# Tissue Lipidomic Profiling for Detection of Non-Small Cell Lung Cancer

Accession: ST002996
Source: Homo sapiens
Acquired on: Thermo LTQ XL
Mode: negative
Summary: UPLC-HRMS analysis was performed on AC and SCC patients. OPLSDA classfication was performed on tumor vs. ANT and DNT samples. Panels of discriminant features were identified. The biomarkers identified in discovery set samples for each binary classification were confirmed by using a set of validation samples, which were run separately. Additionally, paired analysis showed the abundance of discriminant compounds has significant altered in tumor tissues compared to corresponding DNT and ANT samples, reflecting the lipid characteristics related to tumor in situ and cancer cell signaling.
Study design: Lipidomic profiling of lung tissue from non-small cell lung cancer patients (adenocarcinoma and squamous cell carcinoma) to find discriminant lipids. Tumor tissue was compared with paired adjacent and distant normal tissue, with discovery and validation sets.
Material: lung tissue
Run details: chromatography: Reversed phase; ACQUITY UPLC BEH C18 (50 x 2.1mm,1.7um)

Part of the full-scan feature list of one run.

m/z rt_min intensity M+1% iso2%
715.5091 9.43 3.1e4 - -
127.0384 9.43 3.0e4 - -
481.3316 9.43 3.0e4 - -
761.5348 9.45 2.2e5 - -
186.1122 9.45 5.1e4 - -
819.6262 9.45 4.8e4 - -
123.9004 9.45 4.3e4 - -
295.2271 9.45 4.3e4 - -
149.0229 9.45 4.3e4 - -
158.0346 9.45 4.2e4 - -
112.0024 9.45 3.6e4 - -
216.0120 9.47 1.3e5 - -
764.5223 9.47 7.5e4 59 -
134.8636 9.47 6.1e4 - -
698.9091 9.47 4.8e4 - -
137.0341 9.47 3.4e4 - -
151.0385 9.47 3.1e4 - -
181.0704 9.47 3.0e4 - -
598.5402 9.49 1.5e5 37 -
871.6537 9.49 7.1e4 - -
232.9308 9.49 4.3e4 - -
117.0541 9.49 3.5e4 - -
159.1011 9.49 2.9e4 - -
249.9774 9.51 6.6e4 - -
152.0087 9.51 5.1e4 - -
864.6043 9.51 3.5e4 - -
819.5350 9.53 8.6e4 - -
171.0186 9.53 7.3e4 - -
766.5874 9.53 6.0e4 - -
144.0650 9.53 5.1e4 - -
173.1169 9.53 4.4e4 - -
818.6209 9.55 1.4e5 - -
233.1537 9.55 5.1e4 - -
786.6082 9.55 4.6e4 - -
150.0011 9.55 4.6e4 - -
786.5644 9.55 4.3e4 - -
134.8930 9.55 3.3e4 - -
197.0092 9.55 3.1e4 - -
647.4649 9.57 5.3e4 - -
850.4692 9.59 9.2e4 - -
255.2321 9.59 6.2e4 - -
311.2224 9.59 5.2e4 - -
892.6836 9.59 4.4e4 - -
750.6151 9.61 2.9e5 - -
818.5323 9.61 1.6e5 - -
750.4537 9.61 1.5e5 - -
824.5782 9.61 8.7e4 - -
159.0015 9.61 4.1e4 - -
187.6372 9.63 1.5e5 - -
797.5325 9.63 1.3e5 67 -
751.1066 9.63 4.1e4 - -
176.9607 9.63 3.9e4 - -
187.8880 9.65 7.5e4 - -
796.9573 9.65 4.3e4 - -
904.6177 9.66 5.3e5 62 -
170.0094 9.66 4.4e4 - -
166.0145 9.66 3.6e4 - -
780.5568 9.68 2.4e5 - -
751.4577 9.68 6.0e4 - -
800.5466 9.68 5.9e4 - -
775.6016 9.68 4.8e4 - -
877.5788 9.70 1.9e5 - -
175.1331 9.70 7.6e4 - -
115.0384 9.70 6.1e4 - -
832.6503 9.70 5.2e4 - -
915.5935 9.72 2.2e5 60 -
906.6236 9.72 1.2e5 - -
788.4818 9.72 8.8e4 - -
941.6109 9.72 8.7e4 - -
735.5191 9.72 4.7e4 - -
849.5849 9.74 2.4e5 72 -
756.5521 9.74 2.0e5 55 -
878.6019 9.74 1.7e5 40 -
868.6418 9.74 9.7e4 - -
303.2322 9.74 8.6e4 - -
959.0187 9.74 8.1e4 - -
1124.7313 9.74 6.6e4 - -
144.0650 9.74 4.2e4 - -
692.4468 9.76 7.2e4 - -
505.3313 9.76 6.4e4 - -
152.6361 9.76 3.2e4 - -
564.5340 9.78 3.8e5 - -
123.0071 9.78 9.8e4 - -
891.6792 9.78 8.4e4 - -
281.2478 9.78 6.8e4 - -
870.6640 9.78 6.4e4 - -
894.6129 9.78 4.6e4 - -
602.5082 9.80 5.6e5 51 -
187.9406 9.80 2.7e5 - -
132.8662 9.80 1.1e5 - -
165.0395 9.80 8.2e4 - -
673.4806 9.80 7.5e4 - -
158.0345 9.80 6.2e4 - -
204.9559 9.80 5.0e4 - -
172.0965 9.80 3.7e4 - -
676.5272 9.82 1.7e5 - -
820.5869 9.82 7.9e4 - -
295.2270 9.82 5.1e4 - -
610.4751 9.82 4.1e4 - -
853.6428 9.82 4.0e4 - -
958.5154 9.84 9.7e4 - -
764.5222 9.84 7.8e4 - -
239.0588 9.84 7.5e4 - -
1156.7461 9.84 7.0e4 - -
201.1120 9.84 4.3e4 - -
565.5371 9.86 1.3e5 - -
223.0273 9.86 6.9e4 - -
745.5516 9.86 5.4e4 - -
762.9429 9.88 4.2e5 65 -
764.4464 9.88 9.1e4 - -
144.0439 9.88 8.9e4 - -
1099.2716 9.88 7.3e4 86 -
677.5303 9.88 7.0e4 - -
186.1123 9.88 5.8e4 - -
235.9250 9.88 5.1e4 - -
101.0227 9.88 3.3e4 - -
124.9976 9.90 4.2e5 - -
829.5824 9.90 2.0e5 - -
1157.2478 9.90 1.2e5 - -
152.0086 9.90 4.8e4 - -
867.6296 9.90 4.7e4 - -
133.9980 9.91 4.9e5 - -
171.0649 9.91 3.6e4 - -
893.6086 9.93 1.3e5 - -
908.6372 9.93 7.0e4 - -
159.0298 9.93 6.7e4 - -
650.4969 9.93 6.3e4 - -
806.5121 9.93 5.8e4 - -
135.0184 9.93 5.6e4 - -
197.3882 9.93 2.9e4 - -
133.0126 9.95 2.0e5 - -
842.5819 9.95 1.7e5 - -
763.9455 9.95 1.7e5 - -
1157.7497 9.95 9.3e4 - -
1176.7614 9.95 7.5e4 - -
231.9987 9.95 4.7e4 - -
874.5786 9.97 7.0e4 - -
297.2427 9.97 6.0e4 - -
738.5064 9.97 5.7e4 - -
215.0197 9.97 5.3e4 - -
176.9605 9.97 4.7e4 - -
815.5972 9.97 3.9e4 - -
213.9882 9.97 3.1e4 - -
868.5975 9.99 1.3e5 - -
744.6109 9.99 8.2e4 - -
121.9979 9.99 7.7e4 - -
823.5794 9.99 5.5e4 - -
798.5660 9.99 5.1e4 - -
825.5836 9.99 5.0e4 - -
764.4471 9.99 4.9e4 - -
138.0082 9.99 3.3e4 - -
799.5470 10.01 5.6e4 - -
123.9004 10.01 3.9e4 - -
1169.7569 10.03 8.1e4 99 -
741.5257 10.03 5.7e4 - -
1155.7670 10.03 5.2e4 - -
590.5505 10.03 4.0e4 - -
135.0014 10.03 3.8e4 - -
652.5435 10.05 1.5e5 - -
911.5636 10.05 7.2e4 - -
161.9931 10.05 7.0e4 - -
744.5175 10.05 6.7e4 - -
901.5985 10.05 6.3e4 - -
876.6349 10.05 6.1e4 - -
201.1120 10.05 3.7e4 - -
867.5942 10.07 3.1e5 - -
626.5269 10.07 3.0e5 - -
743.6054 10.07 1.7e5 - -
748.5664 10.07 6.1e4 - -
208.0252 10.07 5.8e4 - -
194.0096 10.07 5.8e4 - -
208.1530 10.07 5.1e4 - -
941.6145 10.07 3.7e4 - -
653.5464 10.09 3.1e5 35 13
1170.2582 10.09 1.5e5 31 -
788.6203 10.09 1.1e5 - -
699.4955 10.09 5.5e4 - -
875.6027 10.09 5.0e4 - -
125.0228 10.09 4.9e4 - -
780.5808 10.11 1.7e5 - -
664.5782 10.11 1.1e5 - -
283.2635 10.11 5.7e4 - -
858.6678 10.13 3.5e5 - -
772.5851 10.13 1.9e5 - -
833.5248 10.13 9.4e4 - -
884.5352 10.13 5.9e4 - -
166.0143 10.13 4.5e4 - -
900.5947 10.15 1.2e5 - -
849.5478 10.15 4.0e4 - -
962.6788 10.16 7.6e4 93 -
151.0385 10.16 3.9e4 - -
159.0014 10.16 3.6e4 - -
101.0227 10.16 2.9e4 - -
795.6371 10.18 2.3e5 48 -
832.5400 10.18 8.4e4 - -
822.5774 10.18 7.8e4 - -
988.6941 10.18 5.3e4 - -
810.5638 10.18 4.3e4 - -
671.4650 10.18 4.2e4 - -
163.0135 10.18 4.2e4 - -
204.9879 10.18 3.9e4 - -
187.0246 10.18 3.2e4 - -
907.6133 10.20 7.5e4 - -
1014.7087 10.22 2.1e5 61 24
797.5796 10.22 1.5e5 - -
859.5342 10.22 9.0e4 - -
856.5991 10.24 1.2e5 55 -
290.0874 10.24 9.0e4 - -
923.6475 10.24 6.9e4 - -
817.5735 10.24 6.0e4 - -
218.0097 10.24 5.4e4 - -
177.0180 10.24 4.9e4 - -
899.5999 10.24 4.6e4 - -
872.5707 10.24 4.4e4 - -
894.6135 10.24 4.2e4 - -
134.0456 10.24 3.2e4 - -
862.6054 10.26 1.7e5 51 20
906.6084 10.26 1.5e5 - -
694.5976 10.26 5.7e4 - -
788.4475 10.26 5.1e4 - -
213.9884 10.26 3.1e4 - -
859.6689 10.28 8.3e4 - -
745.5009 10.28 6.7e4 - -
989.6996 10.28 3.9e4 - -
1181.7818 10.30 3.4e4 - -
225.0605 10.32 6.5e4 - -
770.6230 10.32 3.6e4 - -
729.5620 10.36 3.5e5 37 13
867.6311 10.36 4.9e4 - -
179.0548 10.36 3.5e4 - -
209.0092 10.36 3.0e4 - -
876.5969 10.38 7.9e4 - -
819.5921 10.38 5.3e4 - -
283.1908 10.38 3.4e4 - -
821.5886 10.40 7.0e4 - -
741.5248 10.40 5.3e4 - -
924.6489 10.40 5.0e4 - -
914.6392 10.40 3.9e4 - -
127.9973 10.40 3.8e4 - -
158.0345 10.40 3.1e4 - -
164.0340 10.40 3.0e4 - -
884.6363 10.42 1.2e5 - -
139.0055 10.42 1.1e5 - -
165.0181 10.42 3.4e4 - -
207.0498 10.42 3.3e4 - -
810.5641 10.42 2.8e4 - -
763.5319 10.43 6.1e4 - -
180.9720 10.43 4.1e4 - -
766.5708 10.45 1.4e5 47 -
868.6431 10.45 1.2e5 - -
873.6701 10.45 4.5e4 - -
764.5238 10.45 4.3e4 - -
295.2272 10.45 4.0e4 - -
133.9980 10.47 4.6e5 - -
874.5783 10.47 4.2e4 - -
799.5471 10.47 4.2e4 - -
163.0386 10.47 3.6e4 - -
132.0286 10.47 3.5e4 - -
109.9979 10.47 3.1e4 - -
764.5859 10.49 1.0e5 47 -
917.6099 10.49 4.3e4 - -
888.6230 10.51 4.0e5 60 -
885.6402 10.51 6.8e4 - -
608.5249 10.51 3.7e4 - -
228.1595 10.51 3.2e4 - -
626.5492 10.53 8.4e4 - -
767.6067 10.53 5.1e4 - -
146.0444 10.53 3.3e4 - -
169.0498 10.53 3.2e4 - -
240.9992 10.53 2.7e4 - -
155.0346 10.53 2.6e4 - -
746.5090 10.55 7.0e4 - -
691.5969 10.55 4.1e4 - -
152.0338 10.55 3.7e4 - -
175.0248 10.55 2.9e4 - -
959.0179 10.55 2.7e4 - -
679.5620 10.57 3.1e5 39 23
599.4993 10.57 1.0e5 - -
860.5374 10.57 5.2e4 - -
179.0448 10.57 3.8e4 - -
207.0036 10.57 3.6e4 - -
295.2271 10.57 3.6e4 - -
103.0384 10.57 3.4e4 - -
113.9873 10.57 3.0e4 - -
881.6742 10.59 1.7e5 62 23
572.4804 10.59 1.1e5 - -
229.0244 10.59 9.5e4 - -
145.0855 10.59 4.2e4 - -
231.0146 10.59 3.9e4 - -
814.5948 10.59 3.6e4 - -
162.9811 10.59 3.4e4 - -
892.6835 10.59 3.4e4 - -
163.0247 10.59 3.1e4 - -
133.9980 10.61 5.3e5 - -
678.5585 10.61 3.8e5 - -
756.5760 10.61 2.6e5 49 -
599.5271 10.61 6.9e4 - -
127.0133 10.61 4.1e4 - -
109.0391 10.61 3.2e4 - -
112.9976 10.61 3.2e4 - -
168.0037 10.61 2.9e4 - -
138.0082 10.61 2.9e4 - -
891.5950 10.63 3.3e5 64 -
677.5447 10.63 9.0e4 - -
195.0497 10.63 4.9e4 - -
173.1169 10.63 4.2e4 - -
574.4774 10.63 3.7e4 - -
189.0070 10.63 3.4e4 - -
718.5381 10.65 5.5e5 48 15
705.5774 10.65 3.8e5 47 -
690.5945 10.65 1.8e5 - -
890.6279 10.65 6.9e4 - -
111.0071 10.65 5.4e4 - -
248.9725 10.65 3.3e4 - -
308.0980 10.65 2.9e4 - -
820.6107 10.67 9.6e4 58 -
204.9990 10.67 3.4e4 - -
817.6142 10.69 3.3e5 - -
249.9773 10.69 1.6e5 - -
235.9252 10.69 1.1e5 - -
232.9307 10.69 5.5e4 - -
819.6192 10.69 5.5e4 - -
651.5009 10.69 4.2e4 - -
188.9405 10.69 3.6e4 - -
206.0194 10.69 3.4e4 - -
940.6275 10.69 3.3e4 - -
758.5802 10.71 4.4e4 - -
148.0501 10.71 3.0e4 - -
140.0337 10.71 2.7e4 - -
573.4839 10.73 4.8e4 - -
812.5793 10.73 4.4e4 - -
137.0341 10.73 4.0e4 - -
107.0234 10.73 3.9e4 - -
641.5458 10.73 3.6e4 - -
764.5237 10.73 3.4e4 - -
790.5956 10.74 5.5e5 55 -
133.9980 10.74 4.9e5 - -
715.5126 10.74 3.8e4 - -
602.5293 10.76 1.8e5 41 37
629.5475 10.76 1.3e5 39 -
165.0180 10.76 4.2e4 - -
892.6414 10.76 2.8e4 - -
680.5415 10.78 1.4e5 - -
614.5620 10.78 7.5e4 - -
215.1277 10.78 3.9e4 - -
839.5989 10.78 3.3e4 - -
381.2793 10.78 3.3e4 - -
820.5849 10.80 2.4e5 - -
818.6183 10.80 1.6e5 - -
150.0011 10.80 3.8e4 - -
159.0015 10.80 3.7e4 - -
163.0387 10.80 3.7e4 - -
155.0347 10.80 2.6e4 - -
842.6258 10.82 2.9e5 72 35
717.5549 10.82 3.5e4 - -
782.9590 10.82 3.4e4 - -
140.0239 10.82 3.0e4 - -
209.0092 10.82 2.8e4 - -
231.9990 10.84 5.1e4 - -
201.1120 10.84 4.5e4 - -
181.0704 10.84 4.2e4 - -
844.4821 10.84 4.0e4 - -
741.5612 10.84 3.9e4 - -
184.0250 10.84 3.7e4 - -
126.0010 10.84 2.8e4 - -
133.9980 10.86 5.2e5 - -
681.5469 10.86 5.8e4 - -
112.0024 10.86 4.3e4 - -
647.4647 10.86 3.8e4 - -
325.2167 10.86 3.5e4 - -
869.6455 10.88 2.4e5 - -
868.6469 10.88 1.5e5 - -
821.5876 10.88 9.8e4 40 -
186.1399 10.88 9.2e4 - -
458.4207 10.88 5.0e4 - -
832.6675 10.88 4.5e4 - -
368.2669 10.88 4.1e4 - -
814.5972 10.88 4.0e4 - -
186.3906 10.88 4.0e4 - -
832.6551 10.88 3.4e4 - -
180.0039 10.88 3.4e4 - -
873.6693 10.88 3.1e4 - -
613.5601 10.90 2.9e5 - -
920.6436 10.90 1.0e5 - -
745.4997 10.90 5.1e4 - -
1196.7877 10.90 4.9e4 - -
184.0139 10.90 4.5e4 - -
199.0964 10.90 3.4e4 - -
240.0154 10.90 3.2e4 - -
786.5644 10.90 3.0e4 - -
921.6469 10.92 9.7e4 - -
891.6789 10.92 5.9e4 43 -
795.6389 10.92 4.9e4 - -
338.1967 10.92 3.8e4 - -
109.9979 10.92 3.3e4 - -
870.6464 10.94 1.2e5 - -
172.0966 10.94 2.8e4 - -
136.9976 10.96 1.7e5 - -
769.9508 10.96 1.5e5 33 -
176.9608 10.96 4.5e4 - -
